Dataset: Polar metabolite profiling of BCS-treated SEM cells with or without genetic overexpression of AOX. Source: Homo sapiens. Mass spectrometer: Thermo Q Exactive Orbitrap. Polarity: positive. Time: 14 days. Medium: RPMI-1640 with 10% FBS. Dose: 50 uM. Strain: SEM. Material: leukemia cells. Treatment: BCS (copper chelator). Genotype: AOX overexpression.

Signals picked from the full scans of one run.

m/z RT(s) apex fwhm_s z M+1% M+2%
159.051 536 2.6e5 4 - - -
98.984 536 2.2e5 7 - - -
290.134 536 2.1e5 7 - - -
367.036 536 2.0e5 6 - - -
230.095 536 1.7e5 9 - - -
71.073 536 1.5e5 9 - - -
132.105 536 1.5e5 16 - - -
101.016 536 1.2e5 6 - - -
93.058 536 1.1e5 10 - - -
218.110 536 8.2e4 24 - - -
199.169 536 7.9e4 217 - - -
409.075 536 7.7e4 15 - - -
115.123 536 7.0e4 52 - - -
335.090 537 6.0e5 37 - - -
184.073 537 5.8e5 10 - - -
204.043 537 5.0e5 40 - - -
173.055 537 4.9e5 15 - - -
214.032 537 4.6e5 7 - - -
259.107 537 4.5e5 10 - - -
416.058 537 3.4e5 12 - - -
297.056 537 2.8e5 9 - - -
322.075 537 2.6e5 29 - - -
155.045 537 2.2e5 12 - - -
399.031 537 2.2e5 25 - - -
84.043 537 2.1e5 10 - - -
230.078 537 1.9e5 7 - - -
376.065 537 1.8e5 26 - - -
633.062 537 1.7e5 15 - - -
430.106 537 1.7e5 13 - - -
508.052 537 1.6e5 4 - - -
196.073 537 1.6e5 12 - - -
458.084 537 1.2e5 6 - - -
430.226 537 1.1e5 12 - - -
309.128 537 8.5e4 10 - - -
213.086 537 8.4e4 9 - - -
338.093 537 7.6e4 12 - - -
305.097 537 7.5e4 12 - - -
191.127 537 7.1e4 41 - - -
142.086 537 5.9e4 48 - - -
144.982 539 5.0e5 68 - - -
168.011 539 3.0e5 18 - - -
324.090 539 2.7e5 10 - - -
338.084 539 2.7e5 38 - - -
108.011 539 2.3e5 13 - - -
389.010 539 2.3e5 22 - - -
273.018 539 2.2e5 13 - - -
128.034 539 2.2e5 25 - - -
266.086 539 2.1e5 10 - - -
144.029 539 1.7e5 9 - - -
758.072 539 1.6e5 13 - - -
374.038 539 1.5e5 16 - - -
270.053 539 1.4e5 40 - - -
279.090 539 9.3e4 13 - - -
358.055 539 9.0e4 13 - - -
83.270 539 7.8e4 16 - - -
245.065 539 7.8e4 9 - - -
452.319 539 6.5e4 44 - - -
523.046 540 4.5e5 12 - - -
156.029 540 4.5e5 16 - - -
167.048 540 4.3e5 13 - - -
773.068 540 4.3e5 10 1 27 32
398.030 540 4.2e5 12 - - -
333.568 540 4.2e5 4 - - -
225.071 540 4.1e5 18 - - -
146.044 540 3.9e5 18 - - -
293.097 540 3.6e5 35 - - -
626.074 540 3.3e5 9 - - -
611.080 540 3.2e5 15 - - -
144.040 540 2.7e5 6 - - -
177.029 540 1.9e5 10 - - -
861.104 540 1.7e5 9 - - -
305.057 540 1.6e5 26 - - -
296.096 540 1.4e5 16 - - -
333.111 540 1.0e5 7 - - -
208.063 540 9.5e4 6 - - -
449.035 540 9.3e4 13 - - -
449.049 540 8.6e4 12 - - -
260.075 540 8.5e4 9 - - -
180.086 540 7.6e4 7 - - -
434.332 540 7.6e4 22 - - -
96.044 540 7.1e4 13 - - -
160.060 540 7.0e4 9 - - -
414.058 542 4.5e5 18 - - -
376.049 542 2.9e5 9 - - -
387.034 542 2.5e5 9 - - -
127.021 542 2.1e5 10 - - -
176.055 542 2.1e5 15 - - -
736.095 542 1.9e5 12 - - -
751.084 542 1.7e5 7 - - -
362.019 542 1.6e5 16 - - -
284.096 542 1.4e5 18 - - -
388.033 542 1.3e5 7 - - -
488.233 542 1.1e5 9 - - -
610.083 542 9.9e4 7 - - -
127.019 542 9.5e4 12 - - -
437.089 542 8.4e4 16 - - -
401.008 542 6.7e4 10 - - -
278.086 543 5.9e5 22 - - -
338.340 543 5.6e5 19 1 26 -
208.045 543 3.5e5 22 - - -
351.054 543 3.4e5 22 - - -
218.065 543 2.7e5 15 - - -
275.087 543 2.5e5 22 - - -
310.038 543 2.4e5 18 - - -
405.206 543 1.9e5 13 - - -
143.048 543 1.6e5 12 - - -
195.052 543 1.5e5 9 - - -
487.073 543 1.4e5 16 - - -
263.075 543 1.2e5 13 - - -
215.066 543 1.1e5 32 - - -
175.005 543 1.0e5 13 - - -
307.064 543 1.0e5 12 - - -
287.047 543 9.6e4 10 - - -
525.043 543 7.0e4 9 - - -
111.007 545 5.8e5 18 - - -
85.028 545 5.7e5 13 - - -
72.080 545 2.9e5 9 - - -
97.028 545 2.8e5 12 - - -
92.016 545 2.5e5 12 - - -
146.980 545 2.2e5 24 - - -
500.054 545 1.9e5 16 - - -
115.039 545 1.6e5 13 - - -
568.054 545 1.2e5 13 - - -
256.019 545 8.8e4 12 - - -
329.144 545 8.8e4 12 - - -
502.029 545 8.1e4 9 - - -
189.050 545 7.4e4 13 - - -
149.080 546 3.2e5 6 - - -
485.073 546 2.5e5 16 - - -
240.047 546 2.1e5 18 - - -
158.044 546 1.3e5 18 - - -
258.519 546 1.3e5 13 - - -
178.070 546 1.2e5 19 - - -
182.026 546 1.1e5 15 - - -
516.031 546 1.0e5 9 - - -
245.112 546 9.8e4 19 - - -
206.065 548 4.3e5 19 - - -
170.045 548 1.0e5 10 - - -
149.117 548 6.6e4 7 - - -
374.128 549 4.5e5 10 - - -
395.024 549 3.6e5 22 - - -
413.036 549 3.6e5 24 - - -
272.042 549 2.8e5 21 - - -
248.034 549 2.6e5 12 - - -
182.057 549 2.1e5 10 - - -
171.055 549 2.1e5 7 - - -
348.992 549 2.1e5 12 - - -
391.045 549 2.0e5 22 - - -
476.068 549 1.6e5 13 - - -
570.072 549 1.6e5 13 - - -
593.038 549 1.4e5 25 - - -
366.065 549 1.3e5 15 - - -
561.092 549 1.2e5 9 - - -
562.098 549 1.2e5 13 - - -
131.033 549 1.0e5 15 - - -
346.534 549 7.4e4 9 - - -
393.080 551 2.9e5 22 - - -
385.041 551 2.5e5 35 - - -
147.027 551 2.2e5 16 - - -
130.087 551 1.8e5 9 - - -
377.027 551 1.6e5 26 - - -
415.061 551 1.4e5 32 - - -
291.081 551 1.3e5 15 - - -
316.058 551 1.1e5 35 - - -
140.034 551 1.1e5 16 - - -
370.095 551 1.0e5 10 - - -
553.048 551 9.4e4 15 - - -
384.075 551 9.1e4 18 - - -
430.062 552 5.2e5 26 - - -
209.076 552 5.2e5 26 - - -
130.089 552 4.8e5 7 - - -
147.068 552 4.2e5 13 - - -
130.040 552 2.3e5 7 - - -
450.991 552 1.3e5 22 - - -
101.059 552 1.1e5 27 - - -
218.995 552 1.1e5 28 - - -
118.122 552 8.3e4 30 - - -
85.028 553 5.4e5 9 - - -
435.017 553 5.0e5 32 1 20 -
130.042 553 4.6e5 15 - - -
418.959 553 4.4e5 4 - - -
147.124 553 4.3e5 15 - - -
203.066 553 2.8e5 28 - - -
386.090 553 2.6e5 19 - - -
147.064 553 2.1e5 10 - - -
185.091 553 2.0e5 19 - - -
412.086 553 2.0e5 32 - - -
552.099 553 1.8e5 22 - - -
173.091 553 1.8e5 16 - - -
306.080 553 1.7e5 18 - - -
111.055 553 1.6e5 127 - - -
409.087 553 1.4e5 16 - - -
101.016 553 1.3e5 13 - - -
75.031 553 1.2e5 6 - - -
124.039 553 1.2e5 24 - - -
554.111 553 1.2e5 19 - - -
80.049 555 2.4e5 15 - - -
364.054 555 2.1e5 18 2 47 -
258.071 555 1.8e5 13 - - -
694.131 555 1.0e5 16 - - -
